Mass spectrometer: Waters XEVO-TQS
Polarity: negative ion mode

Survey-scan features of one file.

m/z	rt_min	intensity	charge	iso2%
276.820	0.70	6.4e7	-	-
277.076	0.70	6.3e7	-	-
277.012	0.70	6.2e7	-	-
276.884	0.70	6.2e7	-	-
276.756	0.70	6.1e7	-	-
276.948	0.70	6.1e7	-	-
283.606	0.70	5.8e7	-	-
254.606	0.70	5.6e7	-	-
120.994	0.70	5.3e7	-	-
121.058	0.70	5.1e7	-	-
120.930	0.70	5.1e7	-	-
121.122	0.70	5.1e7	-	-
276.564	0.70	5.0e7	-	-
276.628	0.70	4.9e7	-	-
277.204	0.70	4.8e7	-	-
255.630	0.70	4.6e7	-	-
279.317	0.70	4.6e7	-	-
120.802	0.70	4.4e7	-	-
120.866	0.70	4.4e7	-	-
121.186	0.70	4.3e7	-	-
120.674	0.70	4.2e7	-	-
277.268	0.70	4.0e7	-	-
256.014	0.70	4.0e7	-	-
276.500	0.70	3.9e7	-	-
120.738	0.70	3.9e7	-	-
121.250	0.70	3.8e7	-	-
283.670	0.70	3.8e7	-	-
255.822	0.70	3.5e7	-	-
253.005	0.70	3.5e7	-	-
253.133	0.70	3.5e7	-	-
255.950	0.70	3.4e7	-	-
255.886	0.70	3.4e7	-	-
255.694	0.70	3.4e7	-	-
253.197	0.70	3.4e7	-	-
282.582	0.70	3.4e7	-	-
284.054	0.70	3.4e7	-	-
283.990	0.70	3.3e7	-	-
277.332	0.70	3.3e7	-	-
255.758	0.70	3.2e7	-	-
284.246	0.70	3.2e7	-	-
256.078	0.70	3.2e7	-	-
256.270	0.70	3.1e7	-	-
253.069	0.70	3.0e7	-	-
284.374	0.70	3.0e7	-	-
256.334	0.70	2.8e7	-	-
283.862	0.70	2.8e7	-	-
121.314	0.70	2.7e7	-	-
283.798	0.70	2.7e7	-	-
252.813	0.70	2.6e7	-	-
284.182	0.70	2.6e7	-	-
120.610	0.70	2.6e7	-	-
284.438	0.70	2.6e7	-	-
120.546	0.70	2.3e7	-	-
227.206	0.70	2.1e7	-	-
277.396	0.70	2.0e7	-	-
121.378	0.70	1.8e7	-	-
297.178	0.70	1.5e7	-	-
297.242	0.70	1.5e7	-	-
268.882	0.70	1.4e7	-	-
269.010	0.70	1.3e7	-	-
268.818	0.70	1.3e7	-	-
179.254	0.90	1.9e7	-	-
178.998	0.94	2.8e7	-	-
178.870	0.94	2.7e7	-	-
178.806	0.94	2.5e7	-	-
179.062	0.94	2.4e7	-	-
179.190	0.94	2.4e7	-	-
178.678	0.94	2.1e7	-	-
61.771	0.94	1.9e7	-	-
61.835	0.94	1.9e7	-	-
255.118	0.94	1.9e7	-	-
254.862	0.94	1.9e7	-	-
178.614	0.94	1.8e7	-	-
179.318	0.94	1.8e7	-	-
255.182	0.94	1.8e7	-	-
61.899	0.94	1.8e7	-	-
62.027	0.94	1.8e7	-	-
283.094	0.94	1.8e7	-	-
61.707	0.94	1.8e7	-	-
62.155	0.94	1.8e7	-	-
254.990	0.94	1.7e7	-	-
254.926	0.94	1.6e7	-	-
255.374	0.94	1.5e7	-	-
61.643	0.94	1.5e7	-	-
254.734	0.94	1.5e7	-	-
255.310	0.94	1.5e7	-	-
282.902	0.94	1.5e7	-	-
296.986	0.99	4.5e7	-	-
297.050	0.99	4.2e7	-	-
296.858	0.99	4.2e7	-	-
61.963	0.99	1.7e7	-	-
62.091	0.99	1.6e7	-	-
197.821	2.17	3.2e7	-	-
210.112	2.17	3.0e7	-	-
197.628	2.17	2.9e7	-	-
209.856	2.17	2.9e7	-	-
197.692	2.17	2.9e7	-	-
197.756	2.17	2.9e7	-	-
209.984	2.17	2.8e7	-	-
195.900	2.17	2.8e7	-	-
